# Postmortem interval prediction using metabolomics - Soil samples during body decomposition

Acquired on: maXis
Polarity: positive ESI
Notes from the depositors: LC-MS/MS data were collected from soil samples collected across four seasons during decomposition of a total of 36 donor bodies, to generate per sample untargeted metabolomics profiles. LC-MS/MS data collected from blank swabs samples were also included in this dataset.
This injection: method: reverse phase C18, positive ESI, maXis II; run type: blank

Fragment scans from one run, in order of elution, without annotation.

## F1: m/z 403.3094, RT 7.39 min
171.1411[100%], 403.3140[64%], 172.1451[35%], 282.1076[24%], 163.0730[22%], 197.1954[22%], 163.0488[20%], 331.2422[19%], 91.0488[18%], 124.1131[18%], 233.0876[17%], 127.1089[15%], 385.2758[15%], 355.2329[15%], 385.3487[14%], 401.1912[13%], 401.3730[13%], 171.0810[12%], 401.2750[12%], 284.2721[11%], 325.2929[11%], 303.2313[8%], 274.9677[5%]

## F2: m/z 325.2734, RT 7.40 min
325.2726[100%], 197.1494[9%], 99.0648[8%], 323.1888[8%], 195.1622[8%], 181.1452[7%], 267.1331[7%], 267.2364[7%], 101.0428[6%], 323.2706[6%], 285.2654[5%], 139.1524[5%], 185.1457[5%], 266.2572[4%], 303.3025[4%], 212.0076[4%], 285.2346[4%]

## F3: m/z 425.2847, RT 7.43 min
425.2850[100%], 423.2639[29%], 367.1976[27%], 349.1762[13%], 340.0590[12%], 245.1563[12%], 181.9827[9%], 209.1254[9%], 369.2426[9%], 409.2867[9%], 217.1559[8%], 313.1844[8%], 387.3109[8%], 383.1422[6%], 381.2353[5%], 406.3427[5%], 366.1891[5%], 150.1071[4%], 284.2143[3%], 128.9524[2%], 320.1623[2%]

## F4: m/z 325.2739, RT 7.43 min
325.2749[100%], 303.2771[56%], 183.1778[21%], 180.1868[20%], 323.1515[19%], 95.0549[18%], 99.0694[18%], 233.2380[15%], 279.2461[15%], 321.2804[15%], 95.0196[14%], 285.2513[14%], 323.1847[14%], 237.1555[12%], 257.2583[12%], 235.8518[10%], 323.2948[9%], 296.0128[6%]

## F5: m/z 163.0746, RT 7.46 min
163.0785[100%], 105.0330[54%], 157.0063[5%], 106.8689[3%]

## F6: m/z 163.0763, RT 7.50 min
163.0727[100%], 105.0341[31%], 89.0588[17%], 114.8469[11%]

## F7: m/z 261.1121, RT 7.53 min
243.2859[100%], 188.0562[68%]

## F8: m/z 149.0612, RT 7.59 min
105.0341[100%]

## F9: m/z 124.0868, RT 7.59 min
124.0872[100%], 102.6525[6%]

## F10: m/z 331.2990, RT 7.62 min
149.0587[100%], 331.3017[62%], 105.0360[23%], 288.1196[18%], 99.0683[17%], 306.2675[15%], 315.0742[15%], 95.0119[14%], 117.0524[14%], 313.3093[14%], 107.0396[13%], 131.0846[11%], 246.2234[10%], 150.0582[9%], 329.2614[8%], 290.2488[7%], 149.9986[6%]

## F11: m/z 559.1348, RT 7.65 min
559.1342[100%], 373.1017[13%], 372.1018[9%], 374.1099[7%], 223.0539[4%], 225.0610[4%], 373.0639[4%], 359.0037[3%], 190.1123[3%], 556.2097[3%], 263.1870[3%], 373.0132[3%], 302.0789[3%], 501.2598[3%], 337.0222[3%], 357.0740[3%], 557.4174[3%], 556.4020[2%], 418.9984[2%], 288.0112[2%], 359.0560[2%], 227.0394[2%], 284.9964[2%], 507.0615[2%], 303.0229[2%], 318.8517[2%], 95.0847[2%], 101.9953[2%]

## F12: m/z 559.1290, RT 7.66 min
559.1274[100%], 373.1053[15%], 223.0625[12%], 225.0546[8%], 371.0956[7%], 286.9848[6%], 373.0758[6%], 331.1675[6%], 557.4545[6%], 285.0040[6%], 556.3043[5%], 224.0716[5%], 300.6940[5%], 278.2072[5%], 375.2884[5%], 208.1184[5%], 357.0380[5%], 372.1101[4%], 374.0528[4%], 291.2189[4%], 297.0620[4%], 400.1304[4%], 305.9987[4%], 356.0255[4%], 226.0616[4%], 556.5448[3%], 282.0321[3%], 305.0235[3%]

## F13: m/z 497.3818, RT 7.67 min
497.3848[100%], 337.1057[15%], 495.2843[15%], 477.3844[12%], 153.0099[12%], 268.7808[12%], 351.2158[11%], 495.3269[11%], 453.4074[9%], 475.2829[9%], 206.1324[9%], 475.7262[8%], 171.0104[8%], 199.1326[8%], 481.4086[8%], 450.1935[7%], 301.1407[7%], 309.1175[7%], 479.3880[7%], 169.0549[6%], 259.0997[5%], 368.8922[4%], 493.7736[4%]

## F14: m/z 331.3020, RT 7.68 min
149.0604[100%], 149.0307[32%], 329.2939[24%], 181.1868[17%], 150.0501[16%], 117.0707[15%], 151.0968[13%], 243.1112[12%], 315.2361[11%], 253.1487[11%], 314.2631[10%], 315.1224[8%], 313.2795[5%], 149.1885[4%]

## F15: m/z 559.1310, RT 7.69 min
559.1273[100%], 337.1005[32%], 373.1088[25%], 372.9866[16%], 306.1232[15%], 557.2996[15%], 365.1410[12%], 303.0106[11%], 557.4210[11%], 240.0886[11%], 498.0065[11%], 543.1475[11%], 223.9861[10%], 358.0461[9%], 396.3485[9%], 223.0336[8%], 480.4158[7%], 262.2788[6%], 316.6661[6%], 557.3582[6%]

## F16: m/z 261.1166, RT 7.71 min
184.0818[100%]

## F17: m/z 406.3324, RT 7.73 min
360.3177[100%], 195.1323[68%], 179.1786[51%], 265.0929[48%], 301.1685[48%], 362.3284[47%], 386.3326[46%], 338.3437[44%], 379.1254[44%], 360.2821[33%]

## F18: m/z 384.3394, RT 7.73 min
338.3423[100%], 339.3425[32%], 322.3108[11%], 142.1290[10%], 323.3021[10%], 109.0961[9%], 111.1143[9%], 382.1550[9%], 100.0741[8%], 260.2251[7%], 314.1825[7%], 327.1425[7%], 97.1064[7%], 324.1682[7%], 338.2368[7%], 341.2766[7%], 360.2821[7%], 359.3434[6%], 95.0697[6%], 340.3404[6%], 382.3337[6%], 268.2595[6%], 349.3170[6%], 359.3042[6%], 323.3299[5%], 382.2912[5%], 212.1964[5%], 321.3160[5%]

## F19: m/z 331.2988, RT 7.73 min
149.0601[100%], 331.3004[99%], 174.1093[29%], 191.1834[23%], 105.0144[18%], 203.1078[17%], 329.2199[17%], 123.0316[15%], 199.1601[15%], 315.1939[13%], 289.1949[13%], 151.0839[12%], 247.2142[12%], 273.2191[12%], 251.0032[11%], 149.0378[10%], 315.0883[9%], 313.2923[8%], 283.3026[6%], 139.1410[5%]

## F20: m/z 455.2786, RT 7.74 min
455.2755[100%], 371.2162[19%], 453.2556[17%], 170.9929[12%], 195.9495[12%], 453.1759[12%], 411.2903[10%], 334.4092[9%], 201.1485[9%], 188.9790[9%], 297.2820[8%], 275.1833[8%], 439.3121[7%], 452.4052[7%], 391.3104[6%], 369.2845[6%], 373.1863[6%], 280.0970[6%], 273.0851[6%], 372.2044[3%], 254.1939[3%], 357.2124[3%], 328.2303[2%]

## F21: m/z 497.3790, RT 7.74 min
497.3767[100%], 458.2471[8%], 495.2645[7%], 475.4140[6%], 267.1165[6%], 180.0523[6%], 202.0507[6%], 355.1511[5%], 244.1682[5%], 233.1092[5%], 383.2646[5%], 167.0993[4%], 171.0095[4%], 175.1512[4%], 203.1417[4%], 495.3647[4%], 239.1914[4%], 477.4012[4%], 305.1305[4%], 306.1289[4%], 317.1762[3%], 479.3717[3%], 494.9612[3%], 374.3337[3%], 457.2671[3%], 225.0063[3%], 439.7045[2%], 475.3561[2%]

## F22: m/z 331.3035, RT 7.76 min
149.0632[100%], 271.1993[18%], 289.1991[17%], 313.2907[16%], 109.1089[15%], 157.0942[14%], 149.1053[13%], 147.0807[12%], 307.2165[12%], 329.1733[12%], 230.0982[10%], 207.1275[10%], 329.2424[9%], 246.1747[5%]

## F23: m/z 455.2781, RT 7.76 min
371.2186[100%], 371.1546[52%], 153.0421[51%], 239.1063[50%], 372.2128[50%], 327.1496[47%], 137.1293[44%], 301.1511[42%], 453.2712[35%], 107.0867[34%], 101.0730[32%], 242.2018[31%], 171.0107[29%], 397.1706[29%], 292.2564[26%], 358.2144[26%], 313.2216[26%], 413.1446[23%], 199.0131[19%], 453.2397[17%], 233.8661[15%]

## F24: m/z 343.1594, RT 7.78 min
163.0759[100%], 105.0355[15%], 165.0726[13%], 341.3133[13%], 164.0852[8%], 163.0239[7%], 341.2708[7%], 222.1227[7%], 285.2387[6%], 163.0398[6%], 341.2350[6%], 325.2664[6%], 199.0389[5%], 106.0885[5%], 284.2768[5%], 212.1295[4%]

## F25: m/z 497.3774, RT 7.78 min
227.1581[100%], 381.2979[95%], 337.0839[92%], 213.0043[87%], 173.0124[81%], 475.3983[81%], 202.1665[80%], 210.1667[80%], 301.1011[78%], 494.3308[78%], 227.0636[77%], 495.2556[72%], 482.3249[66%], 495.4171[63%], 171.0233[58%], 475.3458[56%], 451.3312[52%], 477.4012[50%], 245.1375[31%], 294.9611[31%]

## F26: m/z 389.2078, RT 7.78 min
389.2092[100%], 187.1502[24%], 387.1804[23%], 261.2095[21%], 387.2521[20%], 271.0402[17%], 291.2283[17%], 387.2894[17%], 387.4112[16%]

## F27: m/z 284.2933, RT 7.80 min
284.2938[100%], 185.1569[19%], 163.1470[13%], 253.0693[12%], 199.1691[12%], 95.0756[11%], 247.2498[11%], 123.1177[10%], 248.2337[9%], 139.1096[9%], 218.0388[9%], 139.1326[8%], 181.1647[8%], 269.2603[6%], 118.0892[4%]

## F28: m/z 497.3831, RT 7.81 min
497.3842[100%], 442.3358[15%], 273.1602[12%], 247.1463[11%], 171.0133[9%], 207.1713[9%], 495.3966[9%], 253.1877[8%], 475.3761[8%], 495.3357[8%], 311.2532[8%], 495.2347[7%], 495.4930[6%], 475.4060[6%], 464.3314[5%], 255.0334[4%]

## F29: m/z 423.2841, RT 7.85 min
423.2863[100%], 421.3521[13%], 132.0759[12%], 195.9895[11%], 371.1849[9%], 237.0385[8%], 368.2184[8%], 421.2716[8%], 311.1380[8%], 375.2210[8%], 383.1711[8%], 342.2729[7%], 259.2034[7%], 406.2476[6%], 407.3520[6%], 375.2662[6%], 90.0296[5%], 379.1634[4%], 418.8235[2%]

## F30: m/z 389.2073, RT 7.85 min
389.2089[100%], 165.0750[8%], 331.2614[6%], 387.2206[5%], 167.0093[5%], 271.1158[5%], 205.9573[5%], 167.0352[4%], 387.2506[4%], 251.0437[4%], 347.2897[4%], 387.1024[4%], 269.1453[4%], 207.0428[3%], 300.7591[3%], 146.8769[2%], 309.1374[1%]

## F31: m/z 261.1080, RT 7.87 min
259.1267[100%]

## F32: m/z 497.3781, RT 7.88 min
497.3782[100%], 475.2611[17%], 152.9654[11%], 475.4005[10%], 171.0203[9%], 495.2633[8%], 339.1983[8%], 495.3986[8%], 289.1189[7%], 425.9467[7%], 477.4085[7%], 495.3163[7%], 495.1668[6%], 401.2701[6%], 263.1727[5%], 287.1257[5%], 457.2504[5%], 257.0592[4%], 458.3157[4%], 476.4062[3%], 456.5511[2%], 129.1234[2%]

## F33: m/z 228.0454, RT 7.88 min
228.0472[100%], 209.1855[8%], 201.8889[7%]

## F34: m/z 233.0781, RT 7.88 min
233.0818[100%], 216.0998[11%]

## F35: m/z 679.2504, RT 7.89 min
365.1353[100%], 337.1034[70%], 353.2852[47%], 366.1402[23%], 338.1085[15%], 195.1347[4%]

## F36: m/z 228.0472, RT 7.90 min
228.0436[100%], 97.1010[14%], 191.1876[4%]

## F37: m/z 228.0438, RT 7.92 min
228.0446[100%], 169.1690[12%], 171.1209[11%], 193.1090[11%], 172.9701[8%]

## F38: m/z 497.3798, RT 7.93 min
217.1575[100%], 257.1090[86%], 243.1404[76%], 201.0148[74%], 84.0390[71%], 490.2226[69%], 432.2276[62%], 475.3711[57%], 301.2454[55%], 401.3240[53%], 495.4069[53%], 438.2515[49%], 479.3592[48%], 494.2790[44%], 393.1992[41%], 465.2653[41%], 280.2333[40%], 477.4006[40%], 289.1526[38%], 495.3454[38%], 340.1060[34%], 481.3940[33%], 494.4352[28%], 427.1389[24%], 403.4190[23%]

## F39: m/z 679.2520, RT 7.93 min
365.1337[100%], 337.1036[66%], 353.2836[46%], 366.1408[29%], 365.0858[11%], 338.1061[7%], 366.0938[6%], 353.2124[5%]

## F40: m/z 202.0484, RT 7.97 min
202.0474[100%], 163.0184[9%], 135.0176[7%], 142.0520[7%]

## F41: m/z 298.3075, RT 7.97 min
275.2657[100%], 280.1753[91%], 257.2626[79%], 221.1554[77%], 233.2263[77%], 279.2796[65%], 265.2742[64%], 184.1689[63%], 181.1241[59%], 183.1302[55%], 163.1510[51%], 280.2841[49%], 96.0908[45%], 241.1949[45%], 245.1566[45%], 167.1040[44%], 239.2002[44%], 165.1519[35%], 289.8730[23%], 296.2007[21%]

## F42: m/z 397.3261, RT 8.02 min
397.3287[100%], 395.3110[13%], 381.2849[13%], 381.2482[11%], 255.0097[10%], 160.9937[10%], 354.2755[9%], 354.2234[9%], 285.1546[9%], 356.2939[8%], 175.1451[8%], 268.1388[7%], 355.2152[7%], 255.1211[7%], 355.2972[5%], 395.2631[4%]

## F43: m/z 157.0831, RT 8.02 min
157.0840[100%], 102.0881[30%], 149.2340[7%]

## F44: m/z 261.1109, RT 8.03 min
244.1322[100%]

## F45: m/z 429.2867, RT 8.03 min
172.9836[100%], 177.1302[69%], 407.2938[52%], 407.1837[47%], 312.7811[41%], 320.8152[34%], 406.3452[34%], 107.0765[31%]

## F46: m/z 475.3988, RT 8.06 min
473.2917[100%], 473.3740[86%], 402.0222[82%], 433.2464[78%], 207.1008[64%], 221.0980[64%], 115.1112[63%], 211.0765[58%], 459.3770[58%], 76.9991[56%], 154.9776[53%], 172.0100[52%], 428.4242[52%], 213.1375[46%], 171.0092[44%], 434.2328[44%], 240.1180[43%], 455.3654[42%], 355.2337[34%], 473.2253[31%], 457.3242[27%], 133.8720[24%], 183.1420[13%]

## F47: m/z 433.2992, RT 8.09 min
433.3022[100%], 229.0059[31%], 268.0813[30%], 230.9986[21%], 214.9677[15%], 181.0045[13%], 214.9500[13%], 197.0099[12%], 199.0009[12%], 233.0069[11%], 216.9838[9%], 248.9927[8%], 165.1615[8%], 247.0075[8%], 266.9596[8%], 367.1721[8%], 217.0127[8%], 232.9861[8%], 197.1365[7%], 281.1343[7%], 281.0246[7%], 179.0002[7%], 198.0152[7%], 210.9906[7%], 396.2586[6%], 196.9753[6%], 209.1534[6%], 213.0035[6%]

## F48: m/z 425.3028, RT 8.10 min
425.3044[100%], 211.1111[72%], 423.3242[62%], 323.2357[55%], 282.2894[50%], 267.1691[49%], 369.2474[40%], 397.3142[34%], 323.2039[26%], 325.2523[24%], 267.1378[22%], 211.0840[20%], 299.3158[20%], 272.0479[19%], 236.9220[18%], 314.1746[18%], 423.2292[18%], 391.3611[17%], 385.2263[16%], 168.0598[16%], 269.1802[15%], 296.1706[15%], 221.1029[15%], 393.3884[15%], 187.1871[14%], 255.1437[14%], 311.2098[14%], 329.2120[14%]

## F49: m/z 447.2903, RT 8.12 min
447.2910[100%], 445.2409[28%], 389.1685[9%], 316.1222[9%], 171.1229[8%], 127.1500[7%], 399.3072[6%], 445.3545[6%], 333.1071[5%], 313.1044[3%]

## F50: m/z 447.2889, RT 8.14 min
447.2901[100%], 445.2293[48%], 191.0922[21%], 234.1005[19%], 225.0562[18%], 152.1265[17%], 445.0771[16%], 445.1425[15%], 268.2790[15%], 393.2453[15%], 428.1635[11%], 99.0771[11%], 429.2861[10%], 407.2315[10%], 445.3679[8%], 398.3132[7%]

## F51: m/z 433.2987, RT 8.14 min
433.3033[100%], 229.0058[42%], 247.0103[41%], 195.0007[34%], 178.9982[27%], 165.9816[22%], 213.0072[19%], 178.9426[18%], 197.0665[16%], 284.0802[16%], 210.9996[15%], 194.9791[15%], 247.9937[15%], 164.9877[14%], 269.0873[14%], 180.9785[14%], 228.9695[14%], 246.9518[14%], 182.9908[13%], 297.0902[13%], 119.0894[13%], 401.1893[13%], 226.9600[12%], 196.9886[12%], 229.1029[11%], 148.0243[10%], 301.0683[10%], 266.0783[9%]
